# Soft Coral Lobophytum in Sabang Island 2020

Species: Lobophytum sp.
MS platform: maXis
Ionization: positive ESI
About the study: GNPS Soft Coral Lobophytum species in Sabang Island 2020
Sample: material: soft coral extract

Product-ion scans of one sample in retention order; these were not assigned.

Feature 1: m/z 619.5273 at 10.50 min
301.2033 [210]  323.1849 [708]  324.1904 [191]
363.2780 [4487]  364.2812 [994]  393.9637 [257]
413.9741 [192]  455.9808 [191]  475.9918 [220]
477.9862 [477]  540.0040 [1229]  558.0149 [485]
579.4378 [690]  580.4377 [271]  616.4933 [252]
617.4705 [556]  619.5273 [10000]

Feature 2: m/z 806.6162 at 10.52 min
124.0586 [78]  184.0522 [104]  247.1500 [73]
251.1089 [69]  496.3192 [58]  803.6234 [170]
804.6399 [68]  806.6159 [10000]

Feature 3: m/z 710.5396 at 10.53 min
165.0683 [479]  454.2916 [5142]  455.2949 [1527]
456.2945 [329]  579.4390 [333]  707.5381 [215]
708.5410 [440]  710.5389 [10000]

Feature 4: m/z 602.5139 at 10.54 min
105.0393 [2076]  119.0567 [2329]  123.0888 [2100]
133.0741 [2729]  145.0758 [2827]  147.0924 [2930]
151.0512 [2563]  157.0772 [2825]  159.0932 [2573]
171.0944 [2494]  173.1105 [2042]  179.0850 [2742]
185.1107 [2438]  187.1275 [1829]  199.1279 [3562]
213.1443 [2156]  245.1365 [2024]  255.1953 [10000]
256.1985 [2396]  283.1904 [2566]  301.2028 [5698]
599.4679 [3455]

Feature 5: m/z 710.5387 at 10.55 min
85.0330 [476]  123.0872 [495]  152.0586 [738]
165.0668 [2281]  323.1841 [966]  416.3048 [1350]
451.2786 [728]  454.2908 [7676]  455.2880 [2189]
459.3086 [587]  480.3059 [2656]  481.3109 [1331]
552.3259 [524]  579.4313 [704]  643.5491 [850]
644.5265 [1646]  647.5272 [524]  707.4611 [748]
707.5518 [2869]  708.5228 [6660]  708.6473 [529]
710.5387 [10000]

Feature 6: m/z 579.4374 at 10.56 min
323.1870 [10000]  324.1904 [2307]  325.1979 [447]
579.4365 [3452]

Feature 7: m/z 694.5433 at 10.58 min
152.0452 [448]  165.0695 [542]  372.2878 [358]
374.2916 [1007]  375.2947 [481]  435.2798 [287]
436.2771 [752]  438.2932 [2517]  439.3017 [360]
441.2947 [714]  560.4962 [660]  561.5081 [461]
628.5256 [580]  629.5392 [362]  630.5456 [1846]
631.5464 [815]  632.5442 [280]  691.4709 [360]
691.5209 [743]  691.5620 [642]  692.5274 [2399]
694.5433 [10000]

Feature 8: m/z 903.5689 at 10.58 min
503.2412 [841]  521.2526 [669]  537.2501 [1422]
538.2552 [2981]  539.2568 [1064]  565.2435 [2573]
566.2493 [1609]  581.2753 [1158]  582.2762 [465]
606.2462 [455]  607.2559 [1798]  608.2596 [737]
624.2585 [888]  625.2649 [9351]  626.2689 [3538]
627.2731 [865]  628.2443 [436]  885.5573 [2817]
886.5607 [1779]  887.5627 [444]  903.5693 [10000]

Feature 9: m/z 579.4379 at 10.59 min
323.1870 [10000]  324.1898 [2354]  325.2010 [1708]
579.4371 [5288]

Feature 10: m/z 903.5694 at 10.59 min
503.2394 [942]  521.2545 [699]  537.2491 [1797]
538.2555 [3420]  539.2582 [1114]  565.2433 [2947]
566.2479 [1245]  581.2745 [997]  582.2748 [495]
606.2480 [656]  607.2556 [1995]  608.2593 [735]
624.2579 [842]  625.2659 [10000]  626.2690 [3855]
627.2726 [815]  885.5577 [2698]  886.5611 [1968]
887.5683 [465]  903.5685 [9233]

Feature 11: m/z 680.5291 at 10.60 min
124.0622 [160]  138.0266 [211]  339.2180 [219]
360.2777 [1246]  361.2842 [306]  362.2979 [410]
378.2882 [139]  383.2476 [717]  399.2429 [2700]
400.2444 [507]  424.2793 [3086]  425.2824 [726]
426.2795 [375]  427.2398 [226]  545.4888 [234]
616.5278 [3315]  617.5321 [1270]  618.5305 [320]
677.5344 [600]  678.5559 [361]  680.5279 [10000]

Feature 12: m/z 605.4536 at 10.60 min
107.0563 [659]  119.0570 [585]  121.0729 [749]
145.0744 [783]  159.0922 [1105]  173.1085 [625]
201.1087 [870]  255.1938 [721]  301.2001 [671]
323.1859 [4016]  324.1919 [820]  345.2328 [997]
347.1868 [919]  351.1820 [2181]  353.1988 [10000]
354.2029 [966]  543.4456 [607]  602.4822 [5845]
602.5565 [1288]  603.4171 [1080]  603.4876 [3169]
605.4541 [2294]

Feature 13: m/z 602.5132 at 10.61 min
105.0393 [926]  133.0740 [1502]  147.0915 [1214]
159.0932 [1747]  173.1129 [987]  179.1217 [2875]
187.1284 [895]  199.1313 [920]  255.1968 [2256]
301.2031 [1920]  323.1866 [3341]  343.2143 [2936]
344.2160 [1281]  345.2278 [4664]  346.2300 [1171]
347.2095 [1220]  347.2460 [1073]  349.2657 [2036]
377.2995 [1386]  543.4346 [1073]  599.4619 [10000]
600.4679 [4468]

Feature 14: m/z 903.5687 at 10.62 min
503.2410 [1292]  504.2420 [428]  521.2534 [956]
537.2462 [2286]  538.2540 [4194]  539.2580 [1361]
565.2431 [3501]  566.2474 [1667]  581.2735 [1126]
582.2774 [439]  606.2467 [515]  607.2550 [1943]
608.2588 [797]  624.2567 [952]  625.2653 [10000]
626.2687 [4038]  627.2736 [813]  885.5591 [2617]
886.5615 [1632]  887.5639 [623]  903.5690 [8418]

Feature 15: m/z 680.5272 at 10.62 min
360.2775 [1340]  361.2814 [425]  362.2931 [453]
383.2472 [327]  399.2429 [1447]  400.2441 [272]
424.2798 [3279]  425.2823 [659]  426.2816 [239]
545.4884 [150]  616.5280 [2996]  617.5308 [1320]
618.5391 [218]  677.5318 [251]  678.5590 [201]
680.5269 [10000]

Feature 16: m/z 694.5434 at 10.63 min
374.2942 [1562]  375.2950 [377]  438.2961 [2991]
439.2998 [766]  440.2896 [184]  630.5447 [3215]
631.5434 [1147]  632.5502 [312]  691.5125 [518]
692.5229 [373]  694.5447 [10000]

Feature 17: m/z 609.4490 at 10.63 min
353.1992 [10000]  354.2019 [2620]  355.2127 [693]
607.4343 [2374]  609.4482 [3291]

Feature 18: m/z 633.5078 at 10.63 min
276.2556 [218]  323.1868 [311]  377.2584 [5029]
378.2612 [1322]  379.2733 [1293]  380.2785 [254]
572.5016 [208]  630.5173 [352]  631.4842 [517]
633.5069 [10000]

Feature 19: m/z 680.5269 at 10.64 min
360.2794 [1639]  361.2847 [255]  362.2948 [428]
378.2888 [146]  399.2414 [252]  424.2798 [3447]
425.2819 [845]  426.2850 [210]  545.4830 [214]
616.5264 [3042]  617.5328 [1187]  618.5328 [288]
677.5308 [283]  678.5595 [206]  680.5263 [10000]

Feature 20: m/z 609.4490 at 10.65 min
353.1982 [10000]  354.2022 [2700]  355.2141 [584]
607.4315 [1670]  609.4483 [1548]

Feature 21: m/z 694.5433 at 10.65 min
152.0446 [155]  279.2151 [178]  374.2950 [1027]
375.2983 [280]  438.2945 [2759]  439.2987 [739]
440.2956 [160]  473.4339 [112]  630.5432 [2432]
631.5469 [1191]  632.5524 [222]  691.5165 [352]
692.5207 [271]  694.5428 [10000]

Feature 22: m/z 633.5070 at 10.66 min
121.0724 [327]  183.0958 [334]  197.1111 [397]
201.1078 [339]  211.1299 [284]  253.1790 [806]
263.1648 [284]  271.1896 [609]  276.2546 [500]
281.1733 [484]  299.1902 [521]  323.1838 [619]
375.2417 [302]  377.2560 [4624]  378.2618 [1505]
379.2719 [2157]  380.2864 [434]  428.3660 [319]
613.4526 [315]  630.4791 [622]  631.4933 [1150]
633.5059 [10000]

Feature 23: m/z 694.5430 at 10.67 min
374.2946 [1406]  375.2985 [326]  376.3112 [134]
438.2957 [3071]  439.2994 [809]  440.2960 [196]
630.5432 [2534]  631.5472 [1193]  632.5495 [228]
694.5432 [10000]

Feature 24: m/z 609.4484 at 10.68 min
353.1995 [10000]  354.2019 [2477]  355.2090 [811]
607.4327 [1643]  609.4487 [1659]

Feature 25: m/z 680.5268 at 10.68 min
84.9951 [149]  165.0694 [161]  360.2786 [1099]
361.2763 [352]  362.2957 [483]  363.2968 [144]
423.2905 [160]  424.2797 [3167]  425.2838 [729]
426.2803 [293]  427.2928 [171]  545.4888 [293]
616.5276 [3123]  617.5294 [1205]  618.5394 [163]
623.4651 [226]  665.5042 [170]  677.4357 [161]
677.5357 [671]  678.4551 [199]  678.5607 [475]
680.5279 [10000]

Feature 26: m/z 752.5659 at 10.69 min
105.0400 [474]  133.0747 [385]  203.1602 [831]
294.3009 [730]  307.2897 [1564]  347.2109 [386]
361.2645 [9493]  362.2682 [2276]  392.2841 [2472]
469.3108 [542]  611.5372 [766]  694.5474 [1554]
695.5496 [688]  749.5616 [482]  752.5766 [10000]

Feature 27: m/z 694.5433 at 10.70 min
152.0434 [148]  279.2162 [147]  374.2947 [1488]
375.2989 [442]  376.3073 [163]  438.2954 [3484]
439.2987 [878]  440.2968 [227]  630.5438 [2834]
631.5471 [1277]  632.5500 [232]  694.5433 [10000]

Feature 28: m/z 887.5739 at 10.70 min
531.2374 [1085]  532.2399 [465]  549.2475 [811]
559.2317 [862]  591.2595 [10000]  592.2632 [4326]
593.2668 [927]  608.2621 [1555]  609.2702 [5112]
610.2739 [1989]  869.5622 [1199]  870.5657 [744]
887.5728 [2883]

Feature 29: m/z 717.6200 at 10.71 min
108.0175 [2368]  334.3005 [448]  352.3115 [10000]
353.3147 [2413]  398.3008 [725]  416.3126 [9141]
417.3155 [2629]  418.3117 [635]

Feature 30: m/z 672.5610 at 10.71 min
108.0175 [1864]  334.3000 [624]  352.3116 [10000]
353.3145 [2411]  398.3000 [422]  416.3123 [3596]
417.3143 [1086]

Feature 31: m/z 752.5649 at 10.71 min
97.0341 [518]  131.0610 [550]  145.0751 [662]
203.1594 [1231]  269.2104 [738]  294.3035 [629]
307.2871 [1312]  308.2909 [514]  347.2092 [555]
361.2640 [10000]  362.2682 [2097]  392.2838 [3372]
393.2869 [857]  438.2927 [526]  469.3152 [536]
611.5406 [659]  630.5408 [530]  694.5453 [4975]
695.5483 [1845]  749.5671 [1670]  750.5583 [1174]
752.5760 [5975]

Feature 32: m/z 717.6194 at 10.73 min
108.0174 [2490]  334.3000 [419]  352.3113 [10000]
353.3149 [2678]  398.3016 [689]  416.3123 [8545]
417.3157 [2120]  418.3134 [687]

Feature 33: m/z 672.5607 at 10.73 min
108.0176 [2142]  334.3001 [582]  352.3111 [10000]
353.3145 [2546]  398.2999 [401]  416.3127 [3948]
417.3160 [1121]

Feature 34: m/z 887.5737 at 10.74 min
531.2358 [1204]  549.2478 [739]  559.2319 [933]
591.2596 [10000]  592.2628 [4487]  593.2659 [929]
608.2619 [1501]  609.2701 [5039]  610.2739 [2051]
611.2760 [479]  869.5642 [1028]  870.5662 [721]
887.5741 [2590]

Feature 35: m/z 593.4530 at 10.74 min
323.1860 [10000]  324.1906 [2632]  325.1944 [479]
335.2464 [424]  341.1978 [503]  590.5086 [465]
591.4895 [1229]  593.4528 [5615]

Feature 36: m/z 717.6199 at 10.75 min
90.0047 [436]  108.0174 [1952]  352.3111 [10000]
353.3156 [2415]  398.3018 [717]  416.3119 [8955]
417.3153 [2220]  418.3109 [588]

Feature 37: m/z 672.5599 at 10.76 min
108.0175 [2495]  334.2976 [536]  352.3111 [10000]
353.3143 [2522]  398.2996 [482]  416.3121 [3521]
417.3167 [1295]  604.5231 [1201]  605.5311 [517]
609.4460 [580]  669.5095 [726]  669.5446 [756]
670.5567 [913]

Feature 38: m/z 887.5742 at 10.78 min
531.2371 [1173]  532.2407 [439]  549.2470 [779]
559.2327 [873]  591.2596 [10000]  592.2623 [4026]
593.2658 [811]  608.2631 [1416]  609.2703 [4783]
610.2736 [1847]  869.5632 [1041]  870.5665 [714]
887.5743 [2294]

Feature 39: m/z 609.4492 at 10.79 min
107.0551 [99]  226.1500 [243]  296.2786 [123]
296.3177 [91]  325.2015 [215]  327.2163 [169]
350.2365 [214]  351.2191 [161]  353.2008 [543]
354.2021 [187]  355.2128 [504]  355.2589 [105]
356.2298 [104]  357.2162 [426]  358.2100 [120]
363.2776 [737]  606.4598 [205]  606.5351 [583]
607.3796 [99]  607.4670 [655]  607.6059 [91]
609.4492 [10000]

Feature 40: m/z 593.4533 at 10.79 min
323.1866 [10000]  324.1902 [2386]  325.1939 [401]
341.2013 [446]  590.5206 [1904]  591.5152 [517]
593.4533 [4233]

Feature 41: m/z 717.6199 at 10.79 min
104.0763 [975]  108.0174 [1787]  132.0731 [461]
184.0508 [685]  334.2976 [415]  349.1892 [1732]
352.3121 [10000]  353.3150 [2175]  369.3450 [526]
398.3035 [839]  416.3125 [8218]  417.3179 [2581]
418.3175 [527]  438.2957 [431]  714.5743 [792]
715.5660 [707]

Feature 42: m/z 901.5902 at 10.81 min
531.2361 [1172]  559.2310 [878]  563.2645 [1115]
564.2679 [463]  591.2589 [10000]  592.2628 [3894]
593.2676 [780]  622.2801 [928]  623.2860 [2930]
624.2903 [986]  869.5623 [1605]  870.5654 [957]
901.5881 [2720]

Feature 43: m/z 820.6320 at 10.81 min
184.0532 [116]  759.5333 [67]  760.5434 [64]
817.6133 [134]  818.6143 [109]  820.6324 [10000]

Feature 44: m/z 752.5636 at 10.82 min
93.0384 [532]  95.0535 [524]  107.0564 [540]
119.0563 [529]  133.0764 [499]  203.1597 [1059]
269.2098 [522]  294.3023 [897]  307.2877 [1252]
308.2911 [536]  361.2648 [10000]  362.2679 [2522]
392.2863 [2659]  393.2873 [665]  466.3284 [591]
496.3053 [1257]  497.3141 [668]  611.5383 [836]
612.5438 [606]  749.5807 [722]  750.5732 [487]
752.5535 [3171]

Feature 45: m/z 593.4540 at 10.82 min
323.1863 [1647]  324.1898 [461]  590.5200 [10000]
591.5225 [2502]  593.4558 [881]

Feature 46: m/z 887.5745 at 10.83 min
531.2371 [1183]  532.2401 [439]  549.2473 [815]
559.2331 [914]  591.2602 [10000]  592.2629 [4116]
593.2662 [799]  608.2632 [1343]  609.2706 [4709]
610.2740 [1863]  869.5634 [1071]  870.5679 [730]
887.5745 [2585]

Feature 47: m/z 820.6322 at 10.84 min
104.0757 [50]  184.0528 [176]  613.5510 [57]
635.5324 [107]  636.5482 [95]  753.5461 [66]
759.5361 [312]  760.5369 [224]  817.5527 [89]
817.6134 [193]  817.7031 [99]  818.6016 [383]
820.6318 [10000]

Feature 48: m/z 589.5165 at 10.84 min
119.0558 [77]  187.1319 [68]  209.0660 [65]
259.1646 [82]  282.2677 [74]  285.2111 [76]
301.2816 [84]  310.3023 [74]  323.1858 [455]
330.2084 [113]  331.2499 [67]  333.2302 [102]
333.2628 [82]  335.2395 [77]  337.2061 [238]
363.2723 [75]  550.5498 [67]  568.5577 [67]
586.5142 [1310]  587.4978 [932]  587.5368 [1248]
589.5153 [10000]

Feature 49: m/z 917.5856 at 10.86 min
551.2637 [10000]  552.2678 [5874]  553.2709 [1302]
579.2593 [464]  607.2547 [614]  638.2742 [550]
639.2823 [4390]  640.2852 [1923]  641.2780 [610]
830.5735 [1196]  831.5787 [599]  885.5564 [417]
917.5836 [5669]

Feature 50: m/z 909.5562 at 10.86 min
537.2236 [2607]  538.2305 [985]  555.2359 [1927]
556.2381 [712]  581.2152 [1486]  582.2168 [606]
587.2623 [1707]  588.2643 [562]  613.2410 [1962]
614.2465 [720]  629.2276 [645]  631.2535 [10000]
632.2557 [4180]  633.2592 [1054]  909.5566 [8613]

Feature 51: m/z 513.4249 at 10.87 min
121.0361 [397]  211.0729 [498]  228.2172 [561]
256.2496 [920]  257.2514 [751]  263.1096 [346]
283.2460 [595]  311.2888 [283]  356.3768 [1903]
362.2949 [565]  510.5678 [278]  511.2852 [329]
513.4230 [10000]

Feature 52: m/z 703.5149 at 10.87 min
101.0416 [105]  161.1119 [92]  190.0969 [74]
255.1986 [107]  286.1242 [117]  319.1775 [95]
350.1481 [97]  432.2576 [82]  444.3064 [112]
446.3120 [72]  447.2455 [170]  479.2562 [296]
480.2617 [75]  481.2611 [77]  535.3156 [87]
591.3838 [1511]  592.3895 [530]  593.3881 [102]
645.5004 [80]  700.5535 [343]  701.5543 [373]
703.5126 [10000]

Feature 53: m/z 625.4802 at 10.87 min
279.2170 [469]  309.2068 [10000]  310.2112 [2278]
311.2115 [525]  369.2308 [1169]  540.0018 [1043]
563.4423 [709]  565.4579 [1962]  566.4614 [940]
622.0280 [4971]  623.0336 [1254]  623.4728 [508]
625.4804 [1085]

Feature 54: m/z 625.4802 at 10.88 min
279.2137 [580]  309.2061 [10000]  310.2101 [2396]
369.2289 [1040]  540.0084 [619]  563.4382 [449]
565.4570 [2115]  566.4586 [881]  622.0278 [3955]
623.0292 [980]  625.4805 [583]

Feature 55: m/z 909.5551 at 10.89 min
537.2232 [2286]  538.2279 [1089]  555.2335 [2216]
556.2354 [864]  581.2136 [1586]  582.2159 [619]
587.2643 [1433]  588.2635 [659]  613.2424 [1831]
614.2503 [630]  629.2286 [512]  631.2522 [10000]
632.2559 [4150]  633.2567 [947]  909.5546 [9351]

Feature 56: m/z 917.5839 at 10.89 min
551.2625 [10000]  552.2678 [6245]  553.2771 [1282]
579.2608 [952]  591.2588 [1246]  592.2618 [546]
606.2437 [434]  607.2495 [805]  608.2563 [453]
639.2805 [7407]  640.2823 [2385]  641.2698 [1864]
642.2607 [449]  830.5790 [1104]  831.5795 [511]
885.5514 [984]  886.5592 [768]  914.7430 [466]
917.5865 [5449]

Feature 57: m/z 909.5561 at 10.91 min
511.2445 [473]  537.2232 [3230]  538.2271 [1223]
555.2345 [2435]  556.2389 [903]  581.2150 [1722]
582.2193 [670]  587.2616 [1727]  588.2653 [756]
613.2424 [1829]  614.2438 [817]  629.2289 [524]
631.2525 [10000]  632.2557 [4624]  633.2586 [804]
909.5558 [9316]

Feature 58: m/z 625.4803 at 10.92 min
84.9950 [717]  308.2823 [527]  309.2074 [4514]
310.2087 [1042]  369.2326 [527]  393.9614 [406]
477.9861 [547]  540.0015 [1128]  541.0161 [414]
558.0190 [753]  565.4564 [1675]  566.4608 [645]
622.0281 [10000]  623.0332 [2345]  623.4680 [451]
625.4800 [1309]

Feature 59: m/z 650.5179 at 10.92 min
137.0546 [139]  207.1524 [126]  330.2659 [1165]
331.2701 [246]  332.2810 [328]  348.2748 [181]
383.2510 [136]  394.2669 [3069]  395.1775 [936]
395.2705 [717]  396.1821 [202]  396.2639 [135]
586.5165 [3098]  587.5184 [1663]  588.5212 [312]
647.5247 [243]  648.5396 [187]  650.5156 [10000]

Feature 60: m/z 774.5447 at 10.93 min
104.0759 [1714]  120.9377 [2786]  132.0742 [659]
145.9720 [932]  163.9853 [5996]  184.0526 [1472]
307.2894 [1770]  308.2933 [562]  414.2645 [654]
445.2708 [618]  463.2140 [1439]  611.5347 [1094]
612.5396 [1091]  633.5230 [2944]  634.5310 [1388]
651.5302 [560]  731.5005 [10000]  732.5060 [4736]
733.5112 [854]  771.6259 [1207]  772.5751 [8276]
774.5457 [9341]
